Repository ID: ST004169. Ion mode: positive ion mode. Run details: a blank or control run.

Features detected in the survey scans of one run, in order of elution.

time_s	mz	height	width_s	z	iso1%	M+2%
1094	141.139	8.3e3	19	-	-	-
1096	139.075	4.9e4	227	-	-	-
1096	118.082	2.6e4	19	-	-	-
1096	212.084	2.2e4	25	-	-	-
1096	239.127	1.4e4	33	-	-	-
1096	215.094	1.3e4	46	-	-	-
1096	183.017	1.3e4	38	-	-	-
1098	114.111	1.4e4	44	-	-	-
1100	138.030	2.4e4	126	-	-	-
1100	188.164	1.2e4	25	-	-	-
1100	142.106	1.2e4	32	-	-	-
1100	123.037	1.1e4	29	-	-	-
1100	158.986	1.1e4	10	-	-	-
1100	153.127	7.7e3	30	-	-	-
1102	127.061	6.6e4	78	-	-	-
1102	165.091	1.7e4	158	-	-	-
1102	219.174	1.2e4	33	-	-	-
1102	304.175	1.1e4	17	-	-	-
1102	145.019	1.0e4	25	-	-	-
1104	82.049	1.5e4	53	-	-	-
1104	296.926	1.4e4	15	-	-	-
1104	179.064	1.2e4	21	-	-	-
1104	217.180	1.1e4	48	-	-	-
1104	241.216	9.7e3	13	-	-	-
1104	89.116	9.2e3	10	-	-	-
1104	272.221	8.4e3	17	-	-	-
1106	133.076	1.5e4	97	-	-	-
1106	297.960	1.4e4	77	-	-	-
1106	146.060	1.2e4	52	-	-	-
1106	239.164	1.1e4	19	-	-	-
1106	133.098	1.0e4	33	-	-	-
1108	213.112	1.7e4	46	-	-	-
1108	134.096	1.5e4	440	-	-	-
1108	212.128	1.3e4	59	-	-	-
1108	214.122	1.1e4	44	-	-	-
1108	129.127	1.1e4	50	-	-	-
1108	226.143	1.1e4	29	-	-	-
1108	206.102	1.0e4	15	-	-	-
1108	192.102	9.2e3	11	-	-	-
1110	118.091	2.5e4	27	-	-	-
1110	212.105	2.0e4	25	-	-	-
1110	374.903	1.5e4	145	-	-	-
1110	221.074	1.4e4	65	-	-	-
1110	285.180	1.1e4	15	-	-	-
1110	149.128	9.5e3	13	-	-	-
1113	187.127	2.1e4	217	-	-	-
1113	218.949	1.0e4	17	-	-	-
1115	141.051	5.2e4	21	-	-	-
1115	129.091	1.2e4	38	-	-	-
1115	98.060	1.2e4	36	-	-	-
1115	351.937	1.2e4	19	-	-	-
1115	143.011	9.9e3	15	-	-	-
1115	133.100	9.1e3	57	-	-	-
1117	87.092	1.6e4	44	-	-	-
1117	286.237	1.3e4	38	-	-	-
1117	114.055	1.2e4	30	-	-	-
1121	174.149	1.5e4	50	-	-	-
1121	213.185	1.2e4	88	-	-	-
1121	98.072	1.0e4	28	-	-	-
1121	170.092	8.8e3	19	-	-	-
1121	241.180	8.7e3	17	-	-	-
1123	118.082	2.5e4	46	-	-	-
1123	105.070	1.1e4	32	-	-	-
1123	98.097	1.1e4	99	-	-	-
1123	157.086	1.1e4	13	-	-	-
1125	144.081	1.8e4	276	-	-	-
1125	167.118	1.3e4	154	-	-	-
1125	142.948	1.3e4	44	-	-	-
1125	238.180	9.8e3	19	-	-	-
1127	684.201	1.6e4	86	1	55	-
1127	163.075	1.1e4	48	-	-	-
1127	162.076	9.8e3	29	-	-	-
1129	212.084	2.1e4	19	-	-	-
1129	125.090	1.5e4	131	-	-	-
1129	227.139	1.4e4	29	-	-	-
1129	159.157	1.4e4	65	-	-	-
1129	186.222	1.3e4	149	-	-	-
1129	133.086	1.3e4	42	-	-	-
1129	260.185	1.2e4	25	-	-	-
1129	237.148	1.1e4	21	-	-	-
1129	267.159	1.1e4	36	-	-	-
1129	137.059	1.1e4	31	-	-	-
1129	94.045	9.5e3	17	-	-	-
1129	173.092	9.1e3	19	-	-	-
1129	79.030	9.0e3	17	-	-	-
1129	218.949	7.2e3	10	-	-	-
1132	251.154	1.4e4	48	-	-	-
1132	208.154	1.4e4	36	-	-	-
1132	114.111	1.3e4	53	-	-	-
1132	167.081	1.1e4	31	-	-	-
1132	89.060	1.1e4	84	-	-	-
1132	241.143	1.1e4	21	-	-	-
1132	119.118	1.0e4	25	-	-	-
1132	272.221	9.1e3	15	-	-	-
1132	190.143	8.0e3	21	-	-	-
1134	296.926	1.4e4	34	-	-	-
1134	255.159	1.3e4	98	-	-	-
1134	193.122	1.2e4	92	-	-	-
1134	125.082	1.1e4	25	-	-	-
1134	169.002	9.5e3	23	-	-	-
1136	111.044	1.6e4	117	-	-	-
1136	138.030	1.6e4	25	-	-	-
1136	179.064	1.4e4	21	-	-	-
1136	280.162	1.3e4	34	-	-	-
1136	288.216	1.0e4	23	-	-	-
1136	218.102	8.2e3	15	-	-	-
1138	203.956	1.6e4	149	-	-	-
1138	119.085	1.5e4	17	-	-	-
1138	171.120	9.6e3	53	-	-	-
1140	145.019	1.4e4	67	-	-	-
1140	96.081	1.2e4	10	-	-	-
1140	87.092	1.2e4	38	-	-	-
1140	148.087	1.1e4	21	-	-	-
1140	227.211	9.4e3	27	-	-	-
1140	129.055	8.4e3	13	-	-	-
1142	195.088	1.4e4	55	-	-	-
1142	172.169	1.0e4	31	-	-	-
1142	143.011	1.0e4	51	-	-	-
1142	164.063	8.5e3	15	-	-	-
1144	123.085	1.7e4	159	-	-	-
1144	351.937	1.4e4	29	-	-	-
1144	143.107	1.3e4	61	-	-	-
1144	151.123	1.1e4	25	-	-	-
1146	118.123	7.8e4	164	-	-	-
1146	271.143	5.8e4	168	-	-	-
1146	118.091	2.4e4	59	-	-	-
1146	127.075	1.7e4	84	-	-	-
1146	160.133	1.3e4	235	-	-	-
1146	206.102	1.2e4	86	-	-	-
1146	114.128	1.2e4	15	-	-	-
1146	304.175	1.1e4	21	-	-	-
1146	115.050	1.1e4	15	-	-	-
1146	214.122	1.1e4	29	-	-	-
1146	258.206	8.3e3	23	-	-	-
1148	117.070	9.9e3	21	-	-	-
1148	280.983	9.1e3	17	-	-	-
1150	149.084	1.9e4	95	-	-	-
1150	321.912	1.1e4	27	-	-	-
1150	203.081	1.1e4	29	-	-	-
1150	133.101	9.1e3	10	-	-	-
1153	126.103	1.5e4	198	-	-	-
1153	210.170	1.4e4	63	-	-	-
1153	183.113	1.4e4	69	-	-	-
1153	612.181	1.2e4	17	-	-	-
1155	157.028	9.9e3	34	-	-	-
1157	241.154	2.6e4	360	-	-	-
1157	144.043	1.3e4	29	-	-	-
1157	119.085	1.2e4	19	-	-	-
1157	181.997	1.2e4	32	-	-	-
1159	185.165	1.2e4	74	-	-	-
1159	291.068	1.1e4	21	-	-	-
1159	136.950	1.0e4	31	-	-	-
1159	149.132	8.2e3	15	-	-	-
1161	155.154	2.0e4	68	-	-	-
1161	286.237	1.3e4	65	-	-	-
1161	137.046	1.2e4	21	-	-	-
1161	251.200	1.1e4	23	-	-	-
1161	159.113	1.1e4	32	-	-	-
1161	215.128	1.1e4	23	-	-	-
1161	135.080	1.1e4	70	-	-	-
1161	190.144	9.1e3	23	-	-	-
1163	190.107	1.2e4	15	-	-	-
1163	276.180	1.1e4	42	-	-	-
1163	158.190	1.0e4	32	-	-	-
1165	206.154	1.1e4	25	-	-	-
1165	238.180	1.1e4	25	-	-	-
1165	119.118	1.0e4	23	-	-	-
1167	145.097	1.2e4	53	-	-	-
1167	237.148	1.1e4	23	-	-	-
1167	163.112	9.8e3	57	-	-	-
1167	285.181	7.9e3	13	-	-	-
1169	141.051	5.9e4	84	-	-	-
1169	109.065	1.4e4	105	-	-	-
1169	150.051	1.3e4	88	-	-	-
1169	89.116	1.1e4	57	-	-	-
1172	138.030	1.7e4	19	-	-	-
1172	126.078	1.3e4	34	-	-	-
1172	612.181	1.3e4	27	-	-	-
1172	324.216	1.3e4	30	-	-	-
1172	198.112	1.1e4	95	-	-	-
1172	98.060	1.1e4	28	-	-	-
1172	129.055	1.0e4	46	-	-	-
1172	126.128	8.7e3	17	-	-	-
1174	137.065	1.4e4	61	-	-	-
1174	201.112	1.0e4	34	-	-	-
1174	179.064	8.4e3	15	-	-	-
1176	124.097	1.9e4	322	-	-	-
1176	155.047	1.7e4	364	-	-	-
1176	537.165	1.3e4	63	-	-	-
1176	113.046	1.1e4	36	-	-	-
1178	111.044	1.3e4	15	-	-	-
1178	157.086	1.1e4	36	-	-	-
1178	272.148	1.1e4	38	-	-	-
1178	280.983	1.0e4	17	-	-	-
1178	226.180	9.6e3	15	-	-	-
1182	127.061	6.1e4	21	-	-	-
1182	177.054	1.5e4	78	-	-	-
1182	123.085	1.3e4	13	-	-	-
1182	99.092	1.2e4	19	-	-	-
1182	133.086	1.2e4	15	-	-	-
1182	190.144	1.2e4	15	-	-	-
1182	365.206	1.2e4	21	-	-	-
1182	391.283	1.1e4	15	-	-	-
1182	241.216	1.0e4	49	-	-	-
1184	212.105	2.4e4	88	-	-	-
1184	176.092	1.3e4	63	-	-	-
1184	256.059	1.3e4	78	-	-	-
1184	243.218	1.1e4	21	-	-	-
1184	156.040	1.1e4	30	-	-	-
1184	168.946	1.1e4	17	-	-	-
1184	105.070	9.3e3	8	-	-	-
1184	227.211	8.9e3	23	-	-	-
1186	274.201	1.4e4	194	-	-	-
1186	101.116	1.3e4	30	-	-	-
1186	153.127	1.2e4	32	-	-	-
1186	192.102	1.2e4	21	-	-	-
1186	255.159	1.1e4	74	-	-	-
1186	123.037	9.2e3	30	-	-	-
1186	285.181	8.9e3	21	-	-	-
1189	221.074	1.3e4	89	-	-	-
1189	159.157	1.3e4	40	-	-	-
1189	324.217	1.2e4	17	-	-	-
1189	195.113	1.2e4	29	-	-	-
1189	248.185	1.2e4	32	-	-	-
1189	115.050	1.1e4	99	-	-	-
1189	135.117	1.0e4	44	-	-	-
1189	89.060	9.7e3	23	-	-	-
1189	99.081	8.1e3	21	-	-	-
1193	139.095	1.2e4	174	-	-	-
1193	241.179	1.1e4	57	-	-	-
1195	174.001	1.2e4	36	-	-	-
1195	143.107	1.1e4	21	-	-	-
1195	238.180	1.1e4	21	-	-	-
1195	170.154	1.0e4	82	-	-	-
1197	185.117	2.1e4	178	-	-	-
1197	167.081	1.3e4	32	-	-	-
1197	241.143	1.2e4	107	-	-	-
1197	304.175	1.1e4	50	-	-	-
1197	96.056	1.1e4	78	-	-	-
1197	126.128	7.6e3	15	-	-	-
1199	144.065	1.4e4	50	-	-	-
1201	140.082	1.5e4	80	-	-	-
1201	147.076	1.5e4	201	-	-	-
1201	111.067	1.3e4	57	-	-	-
1201	267.159	1.2e4	36	-	-	-
1201	280.983	1.2e4	15	-	-	-
1201	227.139	1.0e4	19	-	-	-
1201	212.033	9.3e3	10	-	-	-
1203	153.127	1.2e4	59	-	-	-
1205	212.128	1.6e4	162	-	-	-
1207	91.055	1.9e4	23	-	-	-
1207	138.030	1.8e4	65	-	-	-
1207	258.206	1.2e4	44	-	-	-
1207	98.072	9.1e3	36	-	-	-
1209	321.912	1.3e4	78	-	-	-
1209	211.169	1.1e4	36	-	-	-
1212	212.084	2.3e4	29	-	-	-
1212	215.127	1.3e4	32	-	-	-
1212	300.201	1.2e4	15	-	-	-
1212	198.112	1.1e4	61	-	-	-
1212	171.121	1.0e4	17	-	-	-
1212	272.221	1.0e4	27	-	-	-
1212	142.097	9.1e3	27	-	-	-
1214	119.086	1.5e4	65	-	-	-
1214	174.149	1.4e4	101	-	-	-
1214	103.131	1.3e4	27	-	-	-
1214	285.181	1.1e4	36	-	-	-
1214	133.086	1.1e4	21	-	-	-
1216	537.164	1.5e4	17	-	-	-
1216	223.169	1.3e4	93	-	-	-
1216	241.216	1.3e4	27	-	-	-
1216	290.034	1.0e4	21	-	-	-
1218	127.061	4.5e4	84	-	-	-
1218	118.091	1.8e4	53	-	-	-
1218	180.003	1.3e4	17	-	-	-
1218	85.077	1.1e4	15	-	-	-
1218	247.096	1.0e4	17	-	-	-
1218	225.184	9.3e3	23	-	-	-
1220	351.937	1.4e4	84	-	-	-
1220	204.123	1.4e4	112	-	-	-
1220	168.102	1.3e4	126	-	-	-
1222	145.097	1.4e4	46	-	-	-
1222	137.059	1.0e4	17	-	-	-
1222	271.151	1.0e4	31	-	-	-
1222	167.047	8.0e3	27	-	-	-
1224	145.019	1.9e4	171	-	-	-
1224	143.011	1.2e4	57	-	-	-
1224	133.097	9.7e3	57	-	-	-
1226	102.013	1.4e4	30	-	-	-
1226	183.113	1.3e4	31	-	-	-
1226	190.107	1.2e4	111	-	-	-
1226	209.013	1.2e4	13	-	-	-
1226	228.123	1.2e4	182	-	-	-
1228	150.128	2.8e4	21	-	-	-
1228	286.164	1.1e4	23	-	-	-
1228	167.081	1.0e4	25	-	-	-
1228	98.060	8.4e3	27	-	-	-
1231	118.091	2.1e4	44	-	-	-
1231	99.092	1.4e4	38	-	-	-
1231	330.169	1.3e4	84	-	-	-
1231	129.055	1.1e4	23	-	-	-
1231	142.052	1.1e4	38	-	-	-
1231	218.102	1.0e4	38	-	-	-
1231	114.128	9.2e3	11	-	-	-
1231	181.048	9.2e3	21	-	-	-
1233	212.105	2.3e4	42	-	-	-
1233	148.087	1.3e4	103	-	-	-
1233	346.981	1.2e4	38	-	-	-
1235	171.121	1.1e4	12	-	-	-
1237	280.983	1.0e4	15	-	-	-
1239	107.086	1.2e4	12	-	-	-
1239	210.100	1.1e4	46	-	-	-
1239	269.247	1.0e4	25	-	-	-
1241	127.075	1.9e4	71	-	-	-
1241	154.086	1.7e4	299	-	-	-
1241	206.102	1.2e4	23	-	-	-
1241	135.080	1.1e4	53	-	-	-
1241	656.251	1.1e4	76	-	-	-
1241	208.191	1.1e4	57	-	-	-
1241	239.164	1.1e4	19	-	-	-
1241	156.040	9.5e3	21	-	-	-
1243	246.170	3.5e4	430	-	-	-
1243	212.105	3.0e4	25	-	-	-
1243	218.138	2.3e4	572	-	-	-
1243	119.086	1.4e4	91	-	-	-
1243	256.154	1.1e4	67	-	-	-
1243	227.139	1.1e4	17	-	-	-
1243	105.074	1.0e4	36	-	-	-
1243	254.175	8.7e3	15	-	-	-
1245	123.081	8.8e4	512	-	-	-
1245	195.113	1.2e4	69	-	-	-
1245	167.143	1.2e4	69	-	-	-
1245	157.122	1.1e4	25	-	-	-
1245	255.159	9.6e3	15	-	-	-
1247	150.051	1.1e4	34	-	-	-
1247	89.060	1.1e4	46	-	-	-
1247	212.109	9.6e3	17	-	-	-
1247	164.063	8.4e3	19	-	-	-
1247	237.148	8.3e3	15	-	-	-
1249	144.043	1.5e4	201	-	-	-
1249	114.055	1.2e4	90	-	-	-
1249	95.086	1.2e4	78	-	-	-
1249	227.175	1.1e4	25	-	-	-
1249	190.144	1.1e4	19	-	-	-
1249	280.983	1.1e4	21	-	-	-
1249	200.147	9.8e3	40	-	-	-
1249	288.216	8.7e3	21	-	-	-
1249	119.061	7.8e3	21	-	-	-
1251	166.046	4.7e4	658	-	-	-
1251	212.084	2.6e4	38	-	-	-
1251	162.045	1.7e4	254	-	-	-
1251	198.711	1.5e4	46	-	-	-
1251	684.201	1.4e4	118	-	-	-
1251	185.165	1.3e4	59	-	-	-
1251	99.092	1.2e4	17	-	-	-
1251	267.159	1.1e4	17	-	-	-
1254	139.095	1.3e4	48	-	-	-
1254	218.949	1.2e4	104	-	-	-
1254	84.058	1.2e4	46	-	-	-
1254	214.122	1.1e4	48	-	-	-
1254	151.123	1.0e4	27	-	-	-
1256	109.065	1.2e4	36	-	-	-
1258	124.041	5.0e4	8	-	-	-
1258	445.164	3.3e4	201	-	-	-
1258	150.027	1.2e4	36	-	-	-
1260	296.926	1.2e4	172	-	-	-
1260	87.092	1.2e4	38	-	-	-
1260	125.090	1.1e4	82	-	-	-
1260	180.981	9.9e3	17	-	-	-
1260	276.180	8.7e3	8	-	-	-
1260	133.086	8.2e3	40	-	-	-
1262	225.148	9.9e3	13	-	-	-
1262	232.162	9.4e3	25	-	-	-
1262	272.222	9.1e3	42	-	-	-
1264	166.064	6.5e4	906	-	-	-
1264	163.029	1.8e4	256	-	-	-
1264	118.091	1.8e4	17	-	-	-
1264	137.065	1.4e4	73	-	-	-
1264	198.017	1.0e4	19	-	-	-
1266	257.153	7.3e4	173	-	-	-
1266	212.105	3.1e4	29	-	-	-
1266	173.165	1.2e4	120	-	-	-
1266	139.061	1.1e4	46	-	-	-
1266	316.175	7.9e3	15	-	-	-
1266	162.091	7.6e3	17	-	-	-
1268	210.170	1.3e4	57	-	-	-
1268	285.181	1.1e4	19	-	-	-
1270	70.066	1.5e4	327	-	-	-
1270	258.206	1.5e4	50	-	-	-
1270	204.123	1.4e4	112	-	-	-
1270	374.903	1.2e4	132	-	-	-
1273	140.971	1.6e4	199	-	-	-
1273	167.081	1.3e4	27	-	-	-
1273	272.149	1.0e4	23	-	-	-
1273	179.054	9.0e3	11	-	-	-
1275	99.092	1.5e4	27	-	-	-
1275	151.123	1.2e4	19	-	-	-
1277	212.164	1.6e4	63	-	-	-
1277	157.086	1.5e4	100	-	-	-
1277	196.118	1.4e4	137	-	-	-
